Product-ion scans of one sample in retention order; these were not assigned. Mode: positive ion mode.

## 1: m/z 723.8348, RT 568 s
81.031 / 484, 108.084 / 296, 115.079 / 242, 117.091 / 367, 157.124 / 300, 175.133 / 600, 219.153 / 242, 273.188 / 224, 281.855 / 242, 302.202 / 291, 351.224 / 246, 366.728 / 229, 379.232 / 255, 389.251 / 224, 438.291 / 260, 453.288 / 246, 466.805 / 220, 477.299 / 237, 482.318 / 224, 483.316 / 229, 487.322 / 224, 525.346 / 291, 532.360 / 260, 666.793 / 269, 667.458 / 694, 668.115 / 300, 668.463 / 220, 686.423 / 224, 720.811 / 999, 721.150 / 914, 721.487 / 614, 721.800 / 372

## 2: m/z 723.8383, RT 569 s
99.080 / 328, 101.082 / 252, 101.097 / 358, 108.088 / 394, 117.093 / 605, 157.131 / 252, 175.132 / 565, 186.124 / 242, 206.140 / 449, 233.178 / 792, 253.163 / 288, 257.832 / 464, 259.171 / 293, 267.180 / 262, 317.188 / 282, 325.878 / 288, 373.240 / 252, 416.265 / 247, 431.286 / 409, 505.331 / 293, 517.344 / 232, 525.358 / 278, 598.885 / 293, 667.117 / 585, 667.458 / 580, 667.786 / 439, 668.120 / 490, 668.468 / 247, 697.147 / 323, 720.491 / 373, 720.814 / 590, 721.149 / 883, 721.482 / 434, 721.543 / 293, 721.812 / 999, 722.143 / 439

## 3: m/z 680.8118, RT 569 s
81.031 / 246, 87.043 / 442, 99.081 / 496, 101.099 / 300, 108.086 / 739, 115.074 / 500, 117.092 / 999, 137.110 / 314, 157.124 / 496, 175.134 / 371, 215.149 / 283, 233.176 / 520, 244.166 / 344, 267.176 / 263, 273.193 / 466, 302.208 / 223, 305.872 / 668, 339.893 / 348, 380.764 / 223, 389.254 / 307, 447.296 / 563, 515.307 / 246, 563.373 / 270, 564.376 / 425, 621.422 / 287, 665.445 / 290, 677.448 / 270, 677.790 / 570, 678.135 / 304, 680.819 / 236

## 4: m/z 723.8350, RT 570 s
99.082 / 323, 101.094 / 197, 115.073 / 319, 117.091 / 541, 157.124 / 264, 175.131 / 197, 233.177 / 277, 253.163 / 512, 281.853 / 206, 317.230 / 185, 340.238 / 227, 359.154 / 193, 387.232 / 218, 388.241 / 210, 402.771 / 197, 405.252 / 201, 431.278 / 315, 438.782 / 201, 447.295 / 231, 453.302 / 323, 477.272 / 227, 504.322 / 210, 506.351 / 260, 565.394 / 193, 591.900 / 214, 621.415 / 252, 667.439 / 399, 667.792 / 672, 668.122 / 999, 682.129 / 332, 720.488 / 378, 720.809 / 311, 721.145 / 693, 721.499 / 386

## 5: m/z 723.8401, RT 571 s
99.079 / 498, 115.074 / 346, 117.091 / 400, 157.122 / 505, 175.129 / 447, 195.151 / 202, 215.154 / 284, 233.191 / 190, 247.831 / 233, 380.389 / 206, 388.251 / 237, 409.281 / 214, 424.274 / 291, 433.282 / 295, 446.275 / 268, 453.298 / 280, 489.826 / 210, 495.326 / 389, 503.316 / 210, 504.316 / 257, 505.326 / 397, 518.348 / 260, 563.373 / 210, 568.368 / 268, 582.371 / 229, 621.421 / 218, 662.443 / 257, 667.451 / 999, 667.793 / 910, 668.792 / 218, 670.457 / 210, 720.821 / 393, 721.139 / 443, 721.488 / 641, 721.808 / 284, 722.150 / 268

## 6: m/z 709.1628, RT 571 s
81.032 / 192, 87.040 / 138, 99.082 / 138, 115.075 / 175, 117.090 / 291, 159.138 / 131, 161.120 / 118, 175.133 / 426, 179.116 / 114, 204.165 / 125, 233.174 / 212, 247.835 / 300, 267.174 / 118, 295.202 / 133, 301.201 / 181, 302.205 / 212, 305.872 / 116, 359.251 / 133, 380.249 / 199, 389.248 / 203, 409.265 / 157, 431.270 / 127, 438.288 / 221, 447.299 / 122, 453.803 / 111, 467.307 / 125, 495.317 / 129, 504.322 / 127, 505.333 / 122, 511.844 / 111, 705.479 / 168, 706.136 / 516, 706.471 / 999, 706.812 / 564, 707.137 / 192, 707.474 / 273

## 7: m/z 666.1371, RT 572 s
81.031 / 319, 99.080 / 568, 103.075 / 285, 108.085 / 571, 115.074 / 389, 117.091 / 796, 137.106 / 252, 157.124 / 653, 166.127 / 322, 175.134 / 735, 195.148 / 392, 206.135 / 252, 233.174 / 373, 237.156 / 276, 244.170 / 337, 247.829 / 361, 273.185 / 261, 325.218 / 298, 383.141 / 295, 389.248 / 401, 438.287 / 267, 447.295 / 301, 467.307 / 298, 505.342 / 613, 563.376 / 301, 621.410 / 383, 662.780 / 999, 663.124 / 959, 663.450 / 683, 663.787 / 461

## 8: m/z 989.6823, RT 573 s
99.079 / 30, 115.077 / 23, 157.118 / 18, 224.175 / 15, 233.179 / 19, 291.221 / 17, 339.162 / 17, 465.330 / 14, 503.310 / 15, 505.336 / 12, 562.374 / 15, 564.384 / 19, 581.402 / 15, 601.399 / 14, 621.404 / 17, 765.467 / 12, 780.197 / 16, 796.553 / 15, 797.513 / 12, 838.555 / 12, 853.603 / 22, 878.212 / 25, 895.473 / 12, 934.222 / 24, 943.546 / 14, 944.781 / 19, 961.658 / 15, 974.212 / 13, 982.142 / 13, 983.846 / 20, 985.637 / 14, 986.186 / 20, 987.212 / 57, 987.700 / 64, 987.805 / 21, 989.683 / 999

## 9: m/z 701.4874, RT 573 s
81.031 / 70, 87.043 / 68, 99.079 / 69, 101.098 / 45, 108.084 / 59, 115.076 / 61, 117.090 / 150, 118.093 / 41, 161.116 / 45, 166.123 / 67, 175.134 / 125, 177.119 / 46, 186.125 / 70, 191.135 / 40, 195.147 / 38, 195.809 / 66, 206.138 / 59, 215.149 / 70, 340.228 / 39, 344.221 / 39, 371.240 / 51, 417.261 / 49, 431.279 / 38, 445.275 / 38, 466.300 / 43, 505.337 / 45, 648.088 / 44, 697.476 / 321, 697.810 / 350, 698.140 / 284, 698.473 / 61, 701.477 / 999

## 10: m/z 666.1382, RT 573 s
87.045 / 319, 99.080 / 347, 101.096 / 270, 108.086 / 593, 115.076 / 267, 117.092 / 999, 137.106 / 427, 157.119 / 381, 166.123 / 253, 175.133 / 548, 206.142 / 330, 215.147 / 260, 233.180 / 253, 244.167 / 465, 267.175 / 309, 371.240 / 333, 389.250 / 402, 438.287 / 423, 447.294 / 395, 496.331 / 253, 505.339 / 614, 563.373 / 704, 621.421 / 544, 622.423 / 288, 662.777 / 728, 663.112 / 902, 663.451 / 316, 666.134 / 330

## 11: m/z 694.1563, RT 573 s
101.093 / 238, 108.087 / 289, 117.091 / 410, 157.123 / 222, 166.128 / 297, 175.131 / 320, 219.161 / 176, 228.816 / 191, 248.164 / 308, 380.245 / 203, 389.260 / 215, 438.291 / 172, 447.298 / 336, 460.303 / 265, 461.298 / 203, 467.823 / 211, 488.330 / 273, 496.325 / 277, 505.337 / 183, 518.343 / 172, 518.850 / 176, 563.374 / 340, 590.388 / 195, 597.400 / 176, 599.420 / 183, 619.424 / 187, 621.419 / 297, 668.112 / 199, 690.991 / 234, 691.463 / 890, 691.794 / 999, 692.131 / 351, 692.454 / 714

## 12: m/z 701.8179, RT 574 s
87.044 / 36, 99.079 / 59, 101.079 / 31, 101.097 / 63, 108.084 / 80, 115.073 / 38, 117.091 / 105, 137.106 / 53, 157.120 / 59, 159.140 / 34, 166.130 / 46, 175.133 / 91, 195.148 / 32, 204.156 / 31, 215.150 / 41, 233.171 / 38, 244.165 / 43, 273.190 / 35, 313.195 / 31, 375.237 / 36, 389.256 / 30, 445.279 / 45, 456.310 / 30, 505.335 / 34, 562.359 / 31, 621.410 / 38, 648.448 / 38, 682.133 / 69, 682.471 / 33, 697.802 / 81, 698.142 / 70, 698.471 / 53, 699.547 / 35, 700.152 / 44, 700.284 / 32, 701.810 / 999

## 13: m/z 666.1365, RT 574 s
81.030 / 344, 87.044 / 245, 99.078 / 382, 108.086 / 661, 115.075 / 245, 117.089 / 549, 157.123 / 355, 166.128 / 303, 175.130 / 528, 186.124 / 341, 215.146 / 498, 233.176 / 372, 244.168 / 474, 248.164 / 365, 253.856 / 259, 291.221 / 341, 331.228 / 300, 389.255 / 293, 409.268 / 440, 447.292 / 443, 505.333 / 511, 525.350 / 276, 621.427 / 470, 662.779 / 293, 663.116 / 999, 663.447 / 467, 664.467 / 256, 666.136 / 549

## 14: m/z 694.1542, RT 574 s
87.043 / 191, 115.079 / 147, 117.093 / 306, 137.106 / 348, 161.120 / 166, 175.131 / 198, 186.119 / 238, 215.150 / 130, 219.153 / 157, 233.172 / 162, 243.160 / 164, 267.169 / 137, 281.851 / 169, 286.869 / 179, 302.204 / 142, 380.249 / 130, 409.735 / 135, 437.274 / 225, 438.286 / 149, 447.301 / 184, 460.297 / 145, 467.801 / 147, 489.819 / 230, 496.325 / 238, 496.835 / 140, 503.312 / 147, 667.450 / 164, 667.770 / 147, 690.472 / 203, 691.121 / 171, 691.465 / 654, 691.796 / 999, 691.987 / 137, 692.127 / 242, 692.221 / 132, 692.465 / 553

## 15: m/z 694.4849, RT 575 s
81.031 / 285, 99.079 / 304, 115.078 / 201, 117.092 / 661, 137.106 / 248, 157.121 / 586, 175.131 / 508, 186.129 / 391, 227.811 / 251, 233.175 / 329, 244.168 / 229, 247.829 / 304, 267.175 / 407, 273.182 / 268, 281.852 / 257, 286.862 / 240, 301.200 / 260, 313.196 / 204, 314.201 / 209, 389.253 / 220, 409.272 / 396, 447.305 / 301, 466.309 / 240, 467.311 / 430, 505.330 / 265, 576.391 / 218, 621.412 / 204, 654.943 / 201, 679.466 / 198, 691.465 / 999, 691.793 / 904, 692.131 / 798, 692.468 / 597, 692.703 / 215, 692.808 / 324, 692.974 / 240

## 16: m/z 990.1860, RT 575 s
115.071 / 9, 155.106 / 9, 166.127 / 11, 198.085 / 9, 224.168 / 12, 233.178 / 18, 311.188 / 8, 389.784 / 11, 477.337 / 9, 484.340 / 10, 531.129 / 11, 621.412 / 23, 622.724 / 11, 679.467 / 10, 680.497 / 19, 752.084 / 14, 759.479 / 12, 764.827 / 9, 774.838 / 9, 778.178 / 10, 795.562 / 14, 799.036 / 8, 815.512 / 8, 835.767 / 15, 860.095 / 10, 901.577 / 9, 931.973 / 9, 951.716 / 9, 983.641 / 9, 986.188 / 13, 987.208 / 52, 987.702 / 43, 988.166 / 13, 988.213 / 20, 988.672 / 107, 990.183 / 999

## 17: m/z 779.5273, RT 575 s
87.043 / 104, 115.077 / 150, 166.126 / 126, 179.111 / 118, 233.173 / 178, 271.844 / 78, 291.855 / 85, 300.108 / 87, 303.210 / 78, 329.197 / 83, 335.223 / 124, 371.237 / 83, 390.260 / 85, 408.256 / 85, 410.274 / 148, 473.322 / 83, 519.365 / 85, 532.356 / 107, 545.913 / 107, 678.471 / 98, 681.452 / 81, 699.438 / 104, 714.601 / 91, 722.138 / 104, 725.796 / 81, 726.156 / 107, 735.478 / 126, 765.521 / 100, 774.846 / 100, 775.186 / 231, 775.513 / 716, 775.856 / 305, 776.549 / 113, 777.549 / 81, 777.874 / 237, 779.524 / 999

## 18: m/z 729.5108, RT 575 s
87.047 / 232, 99.081 / 325, 101.079 / 283, 117.090 / 479, 157.123 / 446, 159.135 / 432, 166.130 / 297, 175.131 / 362, 186.125 / 242, 215.146 / 367, 233.175 / 265, 237.156 / 237, 244.165 / 316, 246.186 / 228, 271.160 / 237, 325.221 / 339, 330.211 / 260, 331.205 / 274, 387.221 / 228, 445.272 / 316, 446.277 / 223, 679.463 / 321, 697.462 / 223, 723.489 / 256, 725.491 / 228, 725.811 / 999, 725.961 / 479, 726.148 / 748, 726.497 / 502, 726.821 / 627, 727.489 / 228, 728.004 / 330, 729.517 / 502

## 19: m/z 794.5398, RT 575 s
108.084 / 60, 133.084 / 47, 136.046 / 41, 195.153 / 39, 233.171 / 57, 238.987 / 41, 253.162 / 48, 380.246 / 48, 407.227 / 45, 438.286 / 71, 479.279 / 54, 497.312 / 44, 511.333 / 50, 524.336 / 40, 563.376 / 44, 570.381 / 47, 679.442 / 43, 682.798 / 53, 730.832 / 61, 735.162 / 70, 741.413 / 50, 767.072 / 43, 790.528 / 65, 790.870 / 67, 791.517 / 48, 791.568 / 46, 792.540 / 86, 792.884 / 98, 794.530 / 999

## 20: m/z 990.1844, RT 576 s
157.121 / 24, 233.174 / 11, 291.213 / 12, 331.242 / 13, 371.238 / 11, 403.285 / 11, 505.333 / 8, 569.433 / 9, 621.430 / 14, 702.824 / 10, 716.838 / 9, 727.938 / 11, 737.494 / 14, 737.815 / 10, 767.836 / 9, 780.238 / 12, 794.183 / 9, 800.145 / 11, 835.514 / 10, 853.579 / 21, 854.569 / 9, 865.522 / 8, 869.950 / 11, 966.364 / 12, 968.953 / 8, 976.796 / 11, 980.955 / 9, 982.357 / 11, 985.260 / 9, 985.617 / 10, 987.218 / 43, 987.662 / 16, 987.726 / 24, 988.183 / 24, 988.633 / 16, 990.187 / 999

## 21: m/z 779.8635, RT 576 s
81.033 / 58, 87.046 / 55, 99.079 / 139, 108.086 / 80, 117.096 / 65, 133.089 / 55, 175.130 / 66, 197.152 / 49, 204.160 / 49, 219.123 / 61, 239.164 / 50, 243.125 / 43, 267.833 / 45, 313.199 / 47, 333.845 / 47, 336.732 / 47, 506.346 / 44, 695.451 / 45, 706.969 / 44, 720.822 / 49, 724.831 / 76, 725.820 / 55, 741.186 / 44, 775.855 / 166, 776.552 / 82, 776.816 / 47, 777.855 / 96, 778.213 / 154, 779.863 / 999

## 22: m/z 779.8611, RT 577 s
117.091 / 39, 133.089 / 39, 137.107 / 40, 175.137 / 39, 186.126 / 62, 233.171 / 75, 403.198 / 41, 416.769 / 33, 435.294 / 33, 441.297 / 44, 447.294 / 40, 476.305 / 45, 525.370 / 39, 575.368 / 50, 621.426 / 42, 637.416 / 49, 667.444 / 37, 727.795 / 35, 730.826 / 37, 775.534 / 35, 775.856 / 80, 776.175 / 40, 776.563 / 37, 777.170 / 43, 777.527 / 41, 777.565 / 41, 777.862 / 46, 778.206 / 87, 779.859 / 999

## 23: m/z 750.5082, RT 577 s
115.074 / 216, 117.093 / 118, 157.124 / 148, 159.137 / 91, 175.135 / 202, 197.112 / 104, 206.141 / 97, 216.178 / 88, 264.184 / 172, 313.198 / 114, 389.252 / 77, 431.268 / 76, 438.290 / 157, 453.292 / 88, 466.307 / 77, 467.311 / 88, 505.346 / 76, 577.388 / 83, 659.107 / 79, 665.442 / 79, 667.449 / 79, 667.787 / 77, 701.805 / 106, 702.155 / 95, 716.138 / 88, 731.151 / 151, 745.843 / 91, 746.171 / 107, 746.500 / 415, 746.842 / 320, 747.050 / 79, 747.169 / 146, 747.497 / 157, 748.521 / 83, 748.863 / 84, 750.509 / 999

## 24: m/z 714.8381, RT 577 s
87.040 / 286, 99.081 / 383, 117.091 / 251, 137.106 / 431, 157.126 / 299, 166.125 / 339, 175.132 / 383, 233.175 / 295, 291.215 / 238, 325.221 / 220, 371.249 / 260, 373.940 / 242, 429.283 / 224, 438.285 / 317, 445.275 / 220, 447.292 / 308, 496.333 / 242, 547.870 / 260, 622.417 / 273, 680.475 / 282, 695.455 / 246, 711.157 / 312, 711.477 / 999, 712.156 / 511, 712.475 / 396, 712.781 / 282

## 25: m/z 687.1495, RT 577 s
99.080 / 384, 100.085 / 256, 108.085 / 484, 115.074 / 425, 117.091 / 858, 137.103 / 250, 157.124 / 312, 166.130 / 215, 175.134 / 774, 195.149 / 222, 233.174 / 337, 234.169 / 275, 244.168 / 197, 257.832 / 187, 291.221 / 234, 302.208 / 284, 431.279 / 187, 447.284 / 197, 467.300 / 206, 481.309 / 206, 496.328 / 250, 621.418 / 287, 667.458 / 334, 667.793 / 731, 668.130 / 378, 682.797 / 303, 683.133 / 537, 683.470 / 999, 683.801 / 337, 684.139 / 218, 684.784 / 212, 684.821 / 190, 685.459 / 587

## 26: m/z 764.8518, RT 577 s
89.069 / 40, 99.081 / 62, 175.132 / 82, 197.117 / 38, 226.165 / 60, 331.731 / 39, 389.264 / 47, 408.269 / 58, 412.950 / 39, 447.299 / 56, 487.326 / 40, 517.361 / 43, 607.407 / 53, 686.822 / 41, 706.475 / 42, 722.214 / 40, 737.517 / 44, 760.512 / 48, 760.851 / 208, 760.916 / 41, 761.175 / 134, 761.514 / 179, 761.855 / 56, 762.503 / 63, 762.560 / 51, 763.190 / 39, 764.848 / 999

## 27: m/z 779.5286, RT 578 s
99.082 / 55, 108.086 / 58, 117.089 / 46, 137.108 / 60, 175.135 / 29, 248.142 / 34, 278.693 / 30, 381.242 / 37, 439.284 / 35, 476.319 / 34, 519.336 / 34, 583.392 / 45, 612.924 / 29, 667.410 / 33, 679.467 / 41, 701.816 / 50, 701.856 / 30, 721.473 / 37, 725.492 / 36, 726.450 / 41, 731.139 / 37, 760.507 / 41, 775.520 / 64, 775.867 / 82, 776.073 / 34, 776.547 / 65, 777.532 / 37, 777.880 / 34, 779.526 / 999

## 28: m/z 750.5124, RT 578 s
87.043 / 69, 89.059 / 61, 99.082 / 79, 100.086 / 61, 117.091 / 146, 157.121 / 42, 186.118 / 57, 224.166 / 53, 273.184 / 66, 282.197 / 45, 306.214 / 88, 321.876 / 52, 330.206 / 66, 447.305 / 42, 449.267 / 56, 547.844 / 59, 547.875 / 42, 569.388 / 43, 664.970 / 44, 697.157 / 89, 701.470 / 90, 701.785 / 52, 716.833 / 42, 730.818 / 45, 733.528 / 67, 743.181 / 42, 745.861 / 42, 746.157 / 52, 746.509 / 175, 746.838 / 144, 747.531 / 90, 747.836 / 42, 748.495 / 42, 750.505 / 999

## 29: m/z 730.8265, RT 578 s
108.086 / 28, 117.090 / 77, 157.125 / 25, 159.141 / 32, 175.132 / 74, 177.118 / 28, 195.805 / 30, 273.186 / 34, 279.194 / 31, 291.217 / 27, 314.202 / 28, 336.226 / 24, 389.251 / 31, 467.807 / 31, 475.310 / 26, 489.828 / 29, 667.775 / 24, 679.456 / 41, 727.500 / 27, 729.174 / 50, 730.829 / 999

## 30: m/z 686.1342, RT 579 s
81.033 / 62, 87.041 / 33, 99.079 / 49, 108.085 / 83, 117.091 / 145, 137.104 / 32, 175.131 / 64, 186.128 / 39, 188.142 / 62, 195.804 / 45, 196.138 / 42, 215.149 / 56, 226.164 / 32, 233.182 / 37, 273.183 / 53, 302.207 / 54, 331.208 / 46, 349.265 / 34, 389.248 / 35, 445.270 / 46, 492.345 / 36, 505.347 / 51, 555.377 / 39, 563.374 / 58, 667.453 / 71, 667.784 / 74, 668.122 / 51, 668.457 / 32, 679.453 / 37, 682.133 / 186, 682.463 / 969, 682.799 / 999, 683.059 / 38, 683.135 / 365, 683.472 / 155, 686.130 / 434

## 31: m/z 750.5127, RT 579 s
81.031 / 29, 99.077 / 37, 115.075 / 48, 117.092 / 90, 137.106 / 31, 175.130 / 41, 195.804 / 40, 233.174 / 33, 237.165 / 39, 322.310 / 39, 325.217 / 36, 398.770 / 29, 487.333 / 29, 505.338 / 29, 509.326 / 38, 563.375 / 32, 691.462 / 36, 696.810 / 34, 701.466 / 37, 731.492 / 36, 735.486 / 32, 746.158 / 53, 746.509 / 93, 746.836 / 136, 747.168 / 63, 747.511 / 34, 748.033 / 29, 748.521 / 121, 748.848 / 61, 750.510 / 999

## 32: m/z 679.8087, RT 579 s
99.079 / 204, 101.098 / 163, 115.076 / 364, 117.090 / 245, 161.123 / 177, 175.132 / 405, 227.809 / 195, 233.170 / 420, 267.186 / 251, 272.175 / 186, 273.190 / 160, 291.217 / 213, 302.209 / 325, 306.214 / 160, 313.199 / 210, 321.194 / 204, 325.218 / 168, 408.267 / 222, 409.271 / 384, 437.284 / 257, 438.280 / 234, 447.300 / 163, 467.304 / 213, 487.326 / 189, 496.335 / 228, 525.350 / 163, 553.862 / 157, 563.383 / 242, 584.389 / 154, 621.428 / 198, 676.120 / 171, 676.788 / 455, 677.114 / 999, 677.457 / 367, 677.781 / 372, 678.133 / 355

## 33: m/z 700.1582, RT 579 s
87.045 / 227, 99.081 / 227, 108.085 / 329, 117.090 / 390, 175.132 / 311, 177.119 / 207, 195.151 / 308, 195.805 / 349, 233.170 / 379, 273.192 / 247, 302.203 / 305, 306.204 / 196, 313.200 / 203, 389.253 / 342, 397.278 / 200, 431.267 / 227, 433.278 / 342, 491.325 / 196, 525.865 / 200, 679.464 / 440, 696.717 / 278, 696.805 / 657, 696.962 / 220, 697.138 / 701, 697.481 / 999, 697.818 / 224, 697.990 / 481, 698.531 / 200, 700.158 / 332

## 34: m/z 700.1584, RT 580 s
81.033 / 262, 99.080 / 230, 115.074 / 346, 117.093 / 649, 137.106 / 334, 157.124 / 266, 166.127 / 479, 175.131 / 479, 186.121 / 266, 195.150 / 415, 215.148 / 270, 234.833 / 274, 273.177 / 318, 301.204 / 391, 325.219 / 262, 339.894 / 322, 371.242 / 298, 389.247 / 451, 402.268 / 262, 429.287 / 258, 447.294 / 250, 456.310 / 290, 495.322 / 262, 505.339 / 503, 696.799 / 906, 696.957 / 584, 697.139 / 999, 697.486 / 717, 697.809 / 290, 697.999 / 451, 698.497 / 447, 700.165 / 375

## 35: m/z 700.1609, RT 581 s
81.031 / 485, 87.046 / 337, 101.095 / 573, 108.085 / 591, 130.099 / 355, 137.106 / 567, 166.127 / 467, 175.135 / 502, 186.124 / 402, 233.178 / 550, 247.826 / 414, 302.200 / 343, 302.714 / 367, 313.193 / 331, 325.219 / 520, 433.281 / 325, 447.290 / 349, 467.310 / 378, 477.310 / 443, 503.323 / 367, 505.339 / 343, 546.341 / 325, 621.414 / 639, 696.286 / 349, 696.486 / 372, 696.802 / 999, 696.976 / 408, 697.150 / 946, 697.488 / 910, 697.816 / 768, 698.507 / 355, 700.158 / 420

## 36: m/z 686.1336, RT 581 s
81.031 / 78, 99.083 / 108, 108.086 / 119, 115.077 / 59, 117.091 / 217, 175.132 / 63, 186.123 / 66, 195.804 / 82, 215.145 / 79, 233.177 / 65, 244.166 / 98, 267.174 / 63, 293.206 / 59, 331.217 / 60, 350.738 / 63, 390.245 / 63, 447.287 / 81, 505.338 / 110, 621.417 / 97, 667.439 / 77, 667.805 / 60, 668.127 / 88, 677.445 / 94, 679.460 / 77, 682.131 / 130, 682.460 / 474, 682.695 / 55, 682.797 / 699, 683.130 / 191, 683.465 / 124, 683.791 / 64, 686.128 / 999

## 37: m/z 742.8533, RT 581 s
99.081 / 471, 101.097 / 295, 117.093 / 371, 166.129 / 285, 175.129 / 347, 215.161 / 262, 233.177 / 361, 277.178 / 233, 325.218 / 247, 389.252 / 285, 431.277 / 271, 446.791 / 423, 447.291 / 304, 482.319 / 338, 511.345 / 252, 525.838 / 271, 607.398 / 243, 621.424 / 300, 665.451 / 262, 682.800 / 328, 686.128 / 419, 686.477 / 262, 686.799 / 871, 687.141 / 847, 687.472 / 490, 688.470 / 252, 716.475 / 252, 739.003 / 295, 739.523 / 461, 740.018 / 357, 740.164 / 999, 740.496 / 980, 740.603 / 238, 740.737 / 352, 740.827 / 514, 741.169 / 666

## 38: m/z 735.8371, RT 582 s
87.041 / 44, 157.123 / 65, 175.135 / 76, 177.140 / 56, 233.178 / 78, 281.851 / 51, 354.912 / 48, 361.249 / 41, 389.254 / 68, 431.271 / 77, 447.289 / 55, 561.367 / 44, 562.391 / 51, 638.421 / 45, 676.809 / 51, 679.451 / 76, 682.128 / 45, 682.458 / 70, 686.739 / 44, 717.157 / 55, 731.510 / 78, 731.829 / 181, 732.009 / 64, 732.159 / 203, 732.497 / 68, 734.079 / 50, 735.831 / 999

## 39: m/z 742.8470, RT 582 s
81.032 / 262, 99.082 / 276, 117.093 / 303, 175.131 / 431, 248.169 / 245, 349.249 / 162, 371.235 / 214, 389.257 / 141, 424.775 / 217, 446.291 / 169, 447.293 / 231, 453.774 / 200, 467.813 / 152, 475.324 / 158, 482.312 / 193, 504.327 / 365, 533.330 / 162, 534.340 / 145, 539.342 / 172, 563.381 / 210, 579.377 / 148, 605.894 / 162, 679.453 / 317, 686.128 / 455, 686.461 / 152, 686.803 / 947, 687.135 / 999, 687.472 / 596, 687.800 / 172, 739.520 / 148, 740.012 / 169, 740.153 / 541, 740.229 / 282, 740.495 / 882, 740.830 / 441, 741.159 / 462

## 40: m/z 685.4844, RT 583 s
87.043 / 113, 99.081 / 216, 108.086 / 99, 115.074 / 153, 117.090 / 240, 137.106 / 96, 166.127 / 156, 175.134 / 146, 176.794 / 117, 195.151 / 196, 215.155 / 96, 224.171 / 91, 233.178 / 114, 243.153 / 128, 267.178 / 227, 273.187 / 96, 325.891 / 97, 389.252 / 108, 409.270 / 96, 445.288 / 119, 447.286 / 140, 505.337 / 196, 506.338 / 99, 563.369 / 148, 564.373 / 113, 667.451 / 145, 669.642 / 108, 682.128 / 552, 682.467 / 999, 682.800 / 888, 683.136 / 367
